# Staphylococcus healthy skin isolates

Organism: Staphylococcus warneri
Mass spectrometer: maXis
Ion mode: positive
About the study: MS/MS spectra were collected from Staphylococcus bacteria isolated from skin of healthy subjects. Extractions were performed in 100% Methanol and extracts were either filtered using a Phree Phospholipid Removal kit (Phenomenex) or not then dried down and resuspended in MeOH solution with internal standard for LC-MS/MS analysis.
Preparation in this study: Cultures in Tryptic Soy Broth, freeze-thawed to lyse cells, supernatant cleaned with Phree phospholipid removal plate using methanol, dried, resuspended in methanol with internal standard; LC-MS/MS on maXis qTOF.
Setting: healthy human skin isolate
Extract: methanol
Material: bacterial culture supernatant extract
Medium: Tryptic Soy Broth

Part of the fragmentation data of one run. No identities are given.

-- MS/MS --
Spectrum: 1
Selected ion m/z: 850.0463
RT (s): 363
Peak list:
236.9576 9.8
246.9211 11.7
247.9310 10.0
276.7952 8.2
338.9307 11.5
431.9464 8.3
450.8605 11.1
480.0074 8.5
543.9263 10.9
543.9600 12.1
583.9581 8.3
587.9638 8.5
655.9550 9.3
675.8727 9.1
675.9715 19.1
695.9878 8.2
807.7739 15.0
807.8424 8.5
807.9979 100.0
808.9991 8.3
810.0062 24.3
850.0427 39.7

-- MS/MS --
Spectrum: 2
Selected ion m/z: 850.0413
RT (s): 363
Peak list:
210.9198 8.0
216.1337 7.3
227.9209 9.8
228.9153 10.5
236.9608 15.2
259.1628 7.1
302.1612 10.2
429.2097 7.0
429.9487 9.3
431.9105 8.0
444.2777 7.3
543.9616 13.4
563.9465 7.6
572.0297 9.6
676.0071 10.1
693.9933 10.2
755.0660 8.5
807.9511 14.4
808.0001 100.0
808.9815 10.8
809.0233 22.4
850.0423 39.6

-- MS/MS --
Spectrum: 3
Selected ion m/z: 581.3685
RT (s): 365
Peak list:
201.1207 12.3
244.0840 12.9
262.0149 10.3
271.0952 9.5
286.1542 6.7
305.2000 8.5
307.2522 4.6
337.2253 11.3
350.0370 4.4
384.8232 6.2
384.9300 7.5
431.0592 11.8
432.2599 10.5
447.2266 9.8
458.8966 5.1
508.8231 7.2
509.7790 9.0
511.0482 9.8
542.8181 6.9
578.3882 14.1
579.0763 8.5
581.3676 100.0

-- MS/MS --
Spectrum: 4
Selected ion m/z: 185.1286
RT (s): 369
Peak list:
104.1286 2.9
185.1284 100.0

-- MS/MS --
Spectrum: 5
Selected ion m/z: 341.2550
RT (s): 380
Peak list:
163.0248 1.9
197.0405 4.1
229.0979 3.8
237.1110 2.4
241.1306 2.1
242.0946 3.0
247.1135 4.1
256.2946 2.9
257.1470 2.1
269.1721 2.8
283.1318 3.4
284.1815 4.5
285.1282 3.0
285.1960 13.4
286.2048 4.8
287.1507 2.5
293.8739 2.5
299.1612 2.5
301.1800 2.9
305.2503 2.8
322.8954 3.0
341.2582 100.0

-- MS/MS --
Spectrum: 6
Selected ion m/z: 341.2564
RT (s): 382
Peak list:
104.0527 1.6
116.0626 7.4
137.1020 7.0
165.0174 1.9
175.0092 6.0
177.0363 7.8
209.1122 10.5
229.1372 1.9
230.1399 6.6
252.1510 5.5
256.1385 6.7
269.1493 9.7
283.1828 4.9
284.1862 8.1
285.1890 3.8
296.1763 6.7
301.1290 6.6
311.2061 11.1
319.0431 6.6
325.2007 6.2
341.2567 100.0

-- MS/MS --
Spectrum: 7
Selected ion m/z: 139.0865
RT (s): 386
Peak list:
121.0737 16.4
139.0888 100.0

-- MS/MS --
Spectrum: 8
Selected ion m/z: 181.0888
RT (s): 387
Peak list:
96.0770 19.4
107.0487 100.0
108.0542 31.3
121.0653 17.0
149.0170 16.3
149.0446 5.4
150.0609 14.3
163.0609 9.5
163.0844 17.7
164.0430 33.0
181.0881 10.5

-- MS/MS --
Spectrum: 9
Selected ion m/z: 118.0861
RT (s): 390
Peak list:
117.9564 18.0
118.0637 16.4
118.0856 100.0
118.1886 5.1

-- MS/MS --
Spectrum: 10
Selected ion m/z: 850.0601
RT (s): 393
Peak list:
161.0361 15.2
164.9318 14.4
209.1003 15.2
234.1062 17.7
245.9361 14.4
285.2232 12.8
326.1999 14.9
340.9168 14.1
344.9351 16.8
388.9757 19.3
391.9328 18.2
441.9862 14.1
451.9278 13.6
451.9529 24.7
482.0209 16.0
563.2706 13.3
643.4852 16.3
655.9899 20.9
698.0174 20.9
808.0111 100.0
808.9032 18.8
808.9852 16.8

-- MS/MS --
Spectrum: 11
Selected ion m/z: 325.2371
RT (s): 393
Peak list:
245.1400 12.7
247.2337 16.1
285.2784 16.8
311.2180 8.6
318.1140 18.2
323.2531 22.3
325.2389 100.0

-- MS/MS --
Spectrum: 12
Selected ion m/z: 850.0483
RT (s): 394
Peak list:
185.9552 9.1
201.1336 7.4
236.9666 12.3
243.0883 8.9
245.9400 9.8
254.9149 6.4
299.9158 12.6
317.9436 6.7
320.9291 6.7
339.9359 7.4
348.3641 7.1
349.1536 12.3
451.9474 7.4
451.9937 6.2
471.9587 9.2
563.8488 6.2
675.9470 11.1
675.9890 11.0
807.8524 6.5
808.0049 100.0
808.8799 7.7
808.9803 10.5

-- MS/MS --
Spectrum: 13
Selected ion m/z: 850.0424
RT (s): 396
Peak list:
165.9461 9.7
188.0891 10.7
237.9436 8.8
261.9858 8.6
267.1222 10.7
305.2466 8.6
340.9470 9.0
410.9039 8.4
411.9550 16.1
431.8980 10.3
431.9608 13.7
448.6998 9.0
495.1499 7.9
563.9623 10.5
649.9180 8.6
675.9778 13.5
769.9883 8.6
808.0035 100.0
808.8760 15.5
808.9819 13.3
809.0097 15.2
850.0500 38.4

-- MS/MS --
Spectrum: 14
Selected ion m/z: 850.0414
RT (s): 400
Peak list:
158.9075 9.6
214.8404 8.3
215.9740 9.0
248.9088 6.6
263.1595 10.2
299.9200 7.7
324.9367 8.3
328.9467 8.5
340.9204 11.8
439.1578 9.8
468.1150 8.8
471.9558 12.8
524.9376 10.7
563.9756 23.9
675.8889 6.8
675.9777 18.8
695.9779 7.3
726.2991 7.5
807.9949 100.0
808.8783 7.7
808.9966 16.9
850.0475 27.8

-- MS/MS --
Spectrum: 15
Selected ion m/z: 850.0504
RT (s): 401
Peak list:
234.9577 7.2
236.9621 8.9
245.9240 8.0
299.1642 10.8
310.1404 11.1
328.8932 7.6
348.9525 6.7
370.8022 10.6
391.9381 8.0
429.9362 6.7
431.9458 13.4
543.9471 9.1
549.3051 7.2
563.9770 9.6
655.8505 7.0
675.9279 8.5
776.0095 10.6
806.3236 7.4
807.8162 7.2
808.0018 100.0
809.0169 11.9
847.1853 9.5

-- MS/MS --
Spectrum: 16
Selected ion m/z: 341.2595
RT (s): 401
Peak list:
134.0422 5.3
149.1331 4.3
151.1388 4.7
166.0897 3.8
219.1758 2.9
229.1027 3.4
257.1329 4.6
258.1775 3.6
269.1576 3.5
279.2083 5.4
283.1866 3.0
285.1436 1.9
285.1898 14.9
286.1887 2.0
303.2771 2.9
310.1992 1.9
311.1945 2.2
317.1778 2.8
321.2747 2.7
325.1869 3.7
339.2950 3.7
341.2557 100.0

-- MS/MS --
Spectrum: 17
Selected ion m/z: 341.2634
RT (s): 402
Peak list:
142.9094 1.7
142.9464 6.1
197.1253 5.7
215.0318 6.3
225.1810 4.8
230.1338 3.8
242.1497 5.5
257.1644 4.4
269.1566 9.1
284.1892 8.6
285.1888 8.1
300.1305 4.8
309.1909 4.5
338.1106 4.3
339.2474 6.4
339.2897 7.8
341.2615 100.0

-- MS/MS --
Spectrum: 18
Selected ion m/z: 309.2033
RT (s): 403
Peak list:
166.1690 7.9
207.0993 11.4
218.1002 5.7
226.9729 4.2
263.1763 4.8
274.0969 6.7
291.8956 9.7
307.2210 9.0
309.2055 100.0

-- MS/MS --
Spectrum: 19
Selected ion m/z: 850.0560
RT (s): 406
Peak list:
164.0330 10.3
228.9177 18.1
267.0154 13.2
294.0359 15.0
309.2122 10.3
317.9456 10.5
411.9546 11.2
413.9171 9.2
451.9649 10.1
543.9730 13.2
563.9668 17.7
565.9583 13.6
655.9966 19.5
675.9693 24.6
807.8854 11.0
808.0053 100.0
808.9804 34.2
809.0223 16.6
811.0879 9.6
839.4295 10.7
846.6107 11.4
850.0446 29.1

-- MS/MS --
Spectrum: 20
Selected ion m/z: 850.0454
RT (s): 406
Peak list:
107.9654 8.4
164.9242 8.1
169.9572 8.4
231.0800 8.7
236.9675 9.8
256.8245 7.2
269.9297 7.3
289.9991 7.3
324.9396 8.3
345.1316 6.4
367.2113 8.3
451.9347 7.7
551.5146 6.4
563.9792 10.0
638.9453 7.3
675.9816 12.7
756.9535 7.3
807.9376 10.9
808.0068 100.0
808.9887 21.9
848.3416 8.4
850.0413 43.7

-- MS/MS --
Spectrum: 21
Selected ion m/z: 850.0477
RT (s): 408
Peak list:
118.0809 13.5
173.9923 12.8
202.1266 17.8
228.9194 13.7
235.9480 12.8
245.9419 13.5
246.9181 27.5
263.0280 18.3
363.9160 13.5
375.1641 26.5
385.1531 13.5
431.9445 12.6
472.9394 14.0
472.9733 13.3
543.9510 17.8
563.9600 14.2
676.9814 12.8
807.8318 13.3
807.9946 100.0
808.9359 17.4
808.9843 26.3
850.0350 54.2

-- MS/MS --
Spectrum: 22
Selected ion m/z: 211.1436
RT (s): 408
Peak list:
98.1060 1.5
183.1499 13.5
206.9017 6.4
211.1406 100.0

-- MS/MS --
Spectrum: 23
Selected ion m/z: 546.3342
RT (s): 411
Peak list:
86.0937 1.8
141.0710 1.7
263.0016 2.7
263.0415 36.0
264.0475 4.7
319.1083 27.7
320.1089 4.6
375.1692 78.6
376.1183 2.1
376.1733 18.8
377.1809 2.3
393.1877 1.9
431.2343 30.2
432.2346 4.4
487.1943 3.2
487.2953 100.0
488.1198 1.7
488.2393 2.3
488.3034 28.9
489.3055 4.3
509.2730 3.0
546.3353 1.9

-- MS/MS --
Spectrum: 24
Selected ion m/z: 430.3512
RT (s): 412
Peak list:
140.0711 20.6
166.7966 9.2
203.0538 19.4
263.0424 12.6
268.2561 18.5
311.3057 35.1
312.2962 19.7
341.3097 100.0
342.2971 19.4
369.2995 12.0
371.1336 16.9
384.3465 16.0
412.3508 11.7
413.3359 8.0
428.2989 21.5
430.3571 81.2

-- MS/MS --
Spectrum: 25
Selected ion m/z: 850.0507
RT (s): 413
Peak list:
185.1205 14.5
199.0177 14.2
233.0920 17.1
243.0638 16.8
248.9133 13.7
250.1187 14.2
261.0064 16.3
299.9224 15.3
333.1456 16.3
411.9200 14.0
431.2438 14.0
447.1292 18.7
447.1658 15.0
487.3034 24.6
488.2977 18.4
489.2914 13.7
531.2674 30.8
533.2260 14.5
807.9082 22.3
807.9892 100.0
808.9816 28.8
809.0446 27.7

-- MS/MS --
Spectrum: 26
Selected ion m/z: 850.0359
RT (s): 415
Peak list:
243.0849 10.1
272.1657 8.9
299.9469 11.4
319.9368 14.1
336.0778 9.1
375.1652 14.0
411.9162 10.1
431.2186 9.3
431.2619 12.2
432.9502 10.9
454.9514 10.5
487.2497 12.4
487.2900 22.5
523.4524 10.1
564.9531 13.4
609.1262 11.4
612.2933 13.6
655.9675 12.8
675.9835 12.6
808.0075 100.0
808.9974 14.1
847.9485 12.8

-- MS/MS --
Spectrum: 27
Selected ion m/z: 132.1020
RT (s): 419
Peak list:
86.0930 44.1
132.1019 100.0

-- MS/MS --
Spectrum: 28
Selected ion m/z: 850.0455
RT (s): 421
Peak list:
88.0442 11.8
165.9389 10.5
203.0937 13.4
242.9972 10.7
246.9213 11.6
247.0070 12.9
327.1606 12.5
339.9149 12.5
375.1808 16.0
377.1487 11.8
379.0377 10.7
440.0276 14.7
456.2859 20.0
521.9276 10.5
552.4937 10.3
600.6601 14.7
625.3291 11.0
655.9106 10.3
675.9721 36.8
807.9879 100.0
808.9859 13.8
850.0428 48.7

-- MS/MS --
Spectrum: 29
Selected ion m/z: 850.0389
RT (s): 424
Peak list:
227.1810 11.4
230.1316 10.7
233.9522 11.2
236.9628 17.2
247.9164 11.6
265.9957 10.7
283.1089 11.6
300.9315 11.9
337.9442 10.7
391.9371 11.6
408.9890 9.8
431.8649 11.6
487.3059 12.3
583.9833 10.1
655.9929 18.6
675.9440 10.7
675.9912 31.1
807.8666 32.0
807.9251 25.3
808.0068 100.0
809.0110 20.1
850.0432 69.3

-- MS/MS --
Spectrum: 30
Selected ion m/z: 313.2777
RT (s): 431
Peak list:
95.0854 6.2
109.1008 6.4
132.1003 9.6
137.1325 6.7
140.9963 6.5
159.1315 8.6
221.9318 8.6
257.2298 7.5
257.2531 3.8
297.2642 8.9
313.2740 100.0

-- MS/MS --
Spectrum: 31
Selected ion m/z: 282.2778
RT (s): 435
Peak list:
99.0850 31.0
100.0801 31.8
107.0900 34.7
111.1147 79.1
114.0807 24.3
121.1030 25.9
125.0958 20.9
129.1093 26.4
142.1166 22.2
156.1396 53.5
163.1502 31.4
170.1636 21.3
180.1786 20.9
191.1807 34.3
198.1962 21.3
226.2117 24.3
240.2202 21.3
247.2389 100.0
248.2470 22.2
261.2416 22.6
265.2443 32.6
266.2630 32.6

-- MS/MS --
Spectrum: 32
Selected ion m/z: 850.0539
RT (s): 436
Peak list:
175.9907 11.3
280.9331 6.8
297.9217 6.8
303.2007 6.5
329.9801 8.5
353.1852 6.7
353.2738 10.2
411.9707 6.4
447.0399 11.2
452.9361 10.2
468.1909 6.1
543.9817 10.2
547.4860 9.8
551.9987 8.2
635.9529 7.2
675.9600 9.9
676.8480 8.7
807.9441 22.8
808.0034 100.0
808.9389 7.8
809.0164 21.1
850.0463 19.9

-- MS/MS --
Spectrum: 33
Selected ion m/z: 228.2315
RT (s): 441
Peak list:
114.0881 31.1
145.9588 39.2
164.9252 50.0
181.0987 100.0
182.1309 36.5

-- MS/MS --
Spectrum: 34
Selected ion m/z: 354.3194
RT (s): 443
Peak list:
101.0462 48.5
112.1179 41.9
142.9494 35.3
163.0382 41.2
177.1505 28.7
185.1185 35.3
259.2169 25.7
264.2324 11.8
265.2568 34.6
276.9540 27.9
301.2920 14.0
319.3007 74.3
331.2534 27.9
331.2972 44.8
331.3180 41.9
332.3006 25.0
333.3372 27.9
334.0695 14.0
336.3238 29.4
337.2133 8.8
337.2968 36.0
354.3161 100.0

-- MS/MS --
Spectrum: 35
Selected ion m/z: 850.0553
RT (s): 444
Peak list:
177.0717 11.3
218.8489 13.0
232.9214 13.7
236.9625 19.0
245.9441 14.2
283.0816 12.0
286.9943 11.8
319.9434 11.5
359.9502 11.8
411.9879 11.1
471.9505 15.4
607.0521 12.5
620.9549 16.3
655.8897 11.3
675.9467 18.0
675.9951 18.5
693.9803 13.2
808.0074 100.0
809.0128 30.3
810.0103 13.9
847.2281 12.0
850.0444 52.6

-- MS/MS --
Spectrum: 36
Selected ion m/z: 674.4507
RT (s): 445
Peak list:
163.1104 22.9
219.1729 23.9
259.1631 16.3
267.1196 56.5
268.1316 13.0
285.1363 11.5
323.1846 100.0
324.1906 19.8
415.1740 47.0
416.1783 11.2
433.1852 14.3
471.2373 35.0
472.2338 9.8
489.2528 21.6
490.2483 9.3
527.2993 32.5
528.2980 22.4
545.2133 10.4
545.3145 72.3
546.3083 24.7
601.3734 35.0
657.4326 12.6

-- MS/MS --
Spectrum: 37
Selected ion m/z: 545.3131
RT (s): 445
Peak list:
119.0877 19.9
163.0572 31.1
163.0966 19.1
163.1142 65.1
205.1261 20.3
267.0853 21.6
267.1196 99.2
268.0744 29.9
268.1235 40.7
309.1384 23.2
323.1237 23.7
323.1819 100.0
324.1870 14.9
325.1905 19.9
341.1908 21.6
376.1972 15.8
415.1818 37.4
434.1846 33.2
472.1785 25.3
472.2460 22.0
489.2408 44.0
490.2101 16.6

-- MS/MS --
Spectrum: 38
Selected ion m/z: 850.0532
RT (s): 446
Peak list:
175.9899 9.3
243.0656 8.3
250.9125 8.0
285.1456 10.8
299.9089 8.7
370.9951 8.5
373.2778 8.2
379.2789 9.6
441.9747 7.9
452.9757 6.7
481.0096 6.3
495.1424 11.7
543.9547 8.0
563.9702 13.2
564.9665 9.5
635.9685 6.3
675.9894 15.9
694.0150 7.2
806.7520 6.7
808.0006 100.0
808.9940 26.6
850.0525 38.8

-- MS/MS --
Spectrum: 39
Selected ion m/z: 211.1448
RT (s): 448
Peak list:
183.1515 9.7
184.0710 4.6
193.1926 2.3
206.0533 5.4
211.1431 100.0

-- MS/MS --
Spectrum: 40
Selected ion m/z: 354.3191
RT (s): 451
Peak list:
77.0028 34.0
117.0763 30.7
142.9423 72.6
149.0877 33.3
161.1293 31.4
175.0916 19.6
212.9963 37.3
215.0137 24.2
290.9912 24.2
331.3008 100.0
332.2978 22.2
332.3271 19.6
346.0681 12.4
354.3173 99.4

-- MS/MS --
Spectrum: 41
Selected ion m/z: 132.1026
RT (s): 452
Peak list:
86.0841 9.9
132.1014 100.0

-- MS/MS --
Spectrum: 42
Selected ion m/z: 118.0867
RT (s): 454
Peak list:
106.5192 10.5
118.0868 100.0

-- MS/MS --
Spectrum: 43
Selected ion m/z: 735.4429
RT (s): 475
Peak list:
176.1351 2.1
219.1772 11.4
323.1455 2.2
324.1382 2.8
377.3078 2.3
379.2077 3.6
380.2116 2.6
381.2989 8.6
382.2651 2.5
433.2537 2.2
435.2901 5.3
437.2969 2.2
457.2632 3.0
527.2372 3.3
529.3210 2.2
565.4476 2.3
565.5028 6.1
566.5469 2.7
567.5182 2.3
603.3519 3.4
732.9740 2.2
735.4398 100.0

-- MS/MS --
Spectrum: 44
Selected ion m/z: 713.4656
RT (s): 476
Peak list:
163.1105 15.8
194.9942 13.7
205.1222 13.9
219.1639 15.8
259.1666 12.7
323.1487 97.9
379.1219 12.5
379.2128 96.5
380.2132 28.5
415.1802 13.2
435.2790 18.8
471.1808 18.6
471.1984 22.0
489.2116 20.8
527.2744 19.8
528.2713 20.0
545.2707 100.0
546.2756 47.0
548.2805 11.8
583.3198 21.7
601.3444 39.4
602.3431 18.2

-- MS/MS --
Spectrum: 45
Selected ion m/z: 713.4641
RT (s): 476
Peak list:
163.0965 23.8
197.1136 8.7
219.1845 18.3
259.1657 56.3
323.1503 100.0
324.1475 15.2
353.2633 19.3
379.2101 39.8
380.1885 13.0
380.2230 13.5
381.2881 20.7
471.1983 19.2
489.2115 29.5
490.2152 8.7
527.2662 16.2
527.3037 10.3
545.2130 9.7
545.2779 39.2
546.2775 20.2
583.3256 14.8
601.3558 26.0
602.3369 16.7

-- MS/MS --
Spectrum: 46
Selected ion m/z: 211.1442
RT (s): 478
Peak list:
183.1431 5.8
211.1425 100.0

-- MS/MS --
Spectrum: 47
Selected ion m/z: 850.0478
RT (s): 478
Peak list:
228.9179 30.0
235.9814 13.5
249.9058 11.2
299.9252 13.0
339.9334 10.7
358.1263 10.0
431.8913 10.2
431.9671 11.6
432.9595 11.9
436.9292 9.1
451.9500 21.6
471.9520 10.5
543.9702 8.8
551.0064 12.8
616.7351 9.8
675.9742 14.4
695.9839 10.0
724.7794 11.6
798.2050 10.9
808.0032 100.0
808.8072 11.6
808.9986 11.2

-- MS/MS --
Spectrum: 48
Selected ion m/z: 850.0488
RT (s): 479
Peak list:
228.9245 12.0
236.9646 13.5
267.1321 13.9
297.9357 9.8
303.8346 9.1
319.9402 13.9
324.9422 16.1
369.9554 12.4
391.9283 10.9
469.3030 12.2
488.7999 13.5
531.4021 9.8
563.9682 9.6
572.0420 8.3
675.9715 14.3
676.0056 11.7
782.8237 11.5
807.7769 8.9
808.0074 100.0
808.7761 8.7
809.0294 9.8
850.0562 31.7

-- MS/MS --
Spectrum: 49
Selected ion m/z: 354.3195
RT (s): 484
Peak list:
93.0362 17.3
95.0128 19.1
115.0787 17.7
159.1215 10.2
195.7778 12.7
232.2140 9.2
234.2309 21.9
249.2099 12.4
313.2616 17.7
316.2340 24.0
331.2347 22.6
331.3055 71.7
331.9392 4.9
332.1626 5.3
332.3017 26.1
333.3080 18.4
335.3288 17.0
336.3238 19.1
354.3190 100.0

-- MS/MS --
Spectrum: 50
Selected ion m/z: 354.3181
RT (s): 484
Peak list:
111.0669 10.6
117.0747 12.6
129.0764 13.4
135.0748 9.3
297.2922 13.4
313.2976 15.9
331.1532 13.6
331.2643 8.8
331.3081 100.0
332.2912 10.6
333.1801 5.1
339.2107 9.9
352.3081 9.1
354.3188 45.5

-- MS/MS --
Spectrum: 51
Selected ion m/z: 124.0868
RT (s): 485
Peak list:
123.0903 39.3
124.0218 23.3
124.0885 100.0

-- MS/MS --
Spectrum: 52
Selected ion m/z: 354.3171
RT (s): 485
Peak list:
79.0200 18.3
109.1033 18.7
294.9925 6.2
295.0846 15.7
314.3451 4.4
331.2769 44.3
331.3082 61.9
332.3091 38.5
338.0524 13.9
349.2289 4.4
349.3106 8.8
352.1558 11.0
354.3202 100.0

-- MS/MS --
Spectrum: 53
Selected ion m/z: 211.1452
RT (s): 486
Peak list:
138.1314 100.0
168.1391 75.0
183.1449 88.7
196.1225 79.6

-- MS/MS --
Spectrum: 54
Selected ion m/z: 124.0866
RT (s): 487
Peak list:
123.0841 17.3
123.9608 11.5
124.0224 4.2
124.0672 13.5
124.0892 100.0

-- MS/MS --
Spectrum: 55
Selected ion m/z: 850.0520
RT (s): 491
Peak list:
175.9898 16.9
244.9259 11.8
251.0667 7.9
318.9188 8.3
335.9524 11.6
391.9411 10.5
417.2207 9.9
451.9489 21.1
533.3027 8.5
589.2621 8.1
596.3955 7.8
617.3194 8.3
675.9934 18.8
807.8592 13.0
807.9063 8.7
808.0046 100.0
808.9324 15.1
809.0166 33.5
816.3344 10.1
847.5007 26.6
848.2141 12.2
850.0505 65.3

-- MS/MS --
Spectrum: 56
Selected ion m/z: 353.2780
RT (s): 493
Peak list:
115.0755 6.6
117.0736 13.9
131.0925 8.1
140.9056 10.4
165.1663 17.8
189.1629 18.5
235.2407 16.2
295.1476 7.7
313.2765 7.0
314.2972 19.3
331.2619 5.0
331.2963 24.3
332.3102 20.5
335.3290 18.5
351.2325 24.3
353.2820 100.0

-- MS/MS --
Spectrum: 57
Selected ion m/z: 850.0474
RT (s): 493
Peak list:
193.0078 9.6
211.9458 8.6
237.9445 8.1
272.9198 8.4
299.9265 7.8
385.1769 9.1
400.9555 9.7
411.9559 9.1
437.9005 9.0
445.1542 8.0
493.3391 8.6
543.9770 11.9
552.0228 9.9
563.9691 24.5
583.9723 13.5
655.9166 7.7
675.9366 11.2
675.9819 10.9
807.9976 100.0
809.0197 20.6
810.0116 8.0
850.0491 90.9

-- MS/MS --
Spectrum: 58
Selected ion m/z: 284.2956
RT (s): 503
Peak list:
89.0619 100.0
115.0751 72.2
205.1793 74.1
220.1751 63.0

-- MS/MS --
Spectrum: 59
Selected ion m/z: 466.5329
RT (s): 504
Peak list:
215.1707 46.4
223.1661 59.0
226.0347 80.4
242.2801 39.3
412.2120 59.0
433.4486 53.6
449.3087 100.0

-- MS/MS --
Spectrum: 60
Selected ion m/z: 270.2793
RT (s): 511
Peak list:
228.2214 10.6
270.2770 100.0
